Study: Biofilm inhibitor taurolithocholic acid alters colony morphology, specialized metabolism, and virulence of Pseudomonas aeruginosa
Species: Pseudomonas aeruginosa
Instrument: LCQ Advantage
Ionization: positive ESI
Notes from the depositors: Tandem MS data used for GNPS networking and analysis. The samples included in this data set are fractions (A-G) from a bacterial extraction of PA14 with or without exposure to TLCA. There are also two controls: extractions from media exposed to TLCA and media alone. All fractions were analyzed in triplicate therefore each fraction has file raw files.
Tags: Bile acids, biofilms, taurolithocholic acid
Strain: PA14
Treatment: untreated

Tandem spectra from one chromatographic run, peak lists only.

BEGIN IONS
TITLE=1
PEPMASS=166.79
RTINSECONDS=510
73.61 18
74.31 14
105.06 32
120.12 21
134.72 100
147.70 14
148.84 50
151.95 12
152.60 55
166.51 42
END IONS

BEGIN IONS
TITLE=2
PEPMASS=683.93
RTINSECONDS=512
284.64 6
325.21 7
341.09 5
344.57 5
354.84 5
356.67 14
358.43 65
370.80 11
386.07 4
428.80 100
END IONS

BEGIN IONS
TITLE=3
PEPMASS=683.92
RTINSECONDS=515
207.03 4
224.80 9
238.80 4
266.75 11
340.83 11
354.79 15
357.95 12
358.58 50
428.88 100
664.85 10
END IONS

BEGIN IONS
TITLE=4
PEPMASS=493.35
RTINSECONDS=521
248.08 23
268.34 31
348.39 14
381.06 74
397.63 4
405.00 20
412.42 100
419.00 38
449.71 9
465.71 13
493.47 11
END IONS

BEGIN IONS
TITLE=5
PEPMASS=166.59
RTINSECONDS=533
104.93 41
120.00 100
121.10 13
131.32 14
133.82 30
134.79 79
147.03 15
148.65 77
151.38 58
152.71 58
END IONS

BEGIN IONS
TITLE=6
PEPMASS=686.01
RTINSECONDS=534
240.62 13
267.32 8
270.93 11
280.83 11
295.71 7
312.59 4
326.18 4
342.46 18
353.58 12
354.94 32
355.78 23
358.44 100
359.35 78
360.33 49
372.68 16
428.33 19
428.95 100
429.92 93
430.95 72
448.70 7
488.60 5
655.29 12
END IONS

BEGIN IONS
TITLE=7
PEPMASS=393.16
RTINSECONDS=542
112.60 5
113.44 9
148.97 91
149.97 89
151.25 8
166.63 27
167.75 46
168.83 16
228.14 7
260.35 11
261.30 29
278.91 51
279.96 100
280.84 7
334.14 29
350.06 3
365.50 12
378.57 19
384.51 19
END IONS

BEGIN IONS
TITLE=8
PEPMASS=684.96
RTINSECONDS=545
222.68 3
226.67 6
281.22 5
298.24 7
298.87 4
333.44 6
342.17 5
343.22 5
354.77 18
355.50 7
357.84 10
358.70 37
359.49 22
388.52 4
390.38 4
428.81 100
429.83 23
444.81 17
674.38 5
END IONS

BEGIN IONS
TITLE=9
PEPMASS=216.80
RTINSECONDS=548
69.86 13
71.88 9
82.45 5
128.81 20
159.75 10
180.97 4
184.52 6
189.02 11
190.13 4
198.62 100
200.07 11
202.85 19
END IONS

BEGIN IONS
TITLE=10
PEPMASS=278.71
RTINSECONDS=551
148.78 85
171.17 17
202.67 7
204.63 100
222.30 16
247.03 11
259.80 26
263.70 14
265.44 4
END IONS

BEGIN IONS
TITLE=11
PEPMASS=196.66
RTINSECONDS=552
107.83 6
122.76 3
163.71 100
164.84 6
178.86 10
180.08 3
181.39 38
182.63 6
END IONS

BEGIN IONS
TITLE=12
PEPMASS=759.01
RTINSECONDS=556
267.77 5
280.96 8
282.83 6
285.66 5
297.59 10
298.46 100
299.41 35
312.86 7
355.29 5
358.66 32
359.57 19
370.61 18
386.68 12
414.55 9
428.73 70
430.08 11
492.15 12
502.54 35
503.52 8
504.13 4
536.96 7
706.35 3
END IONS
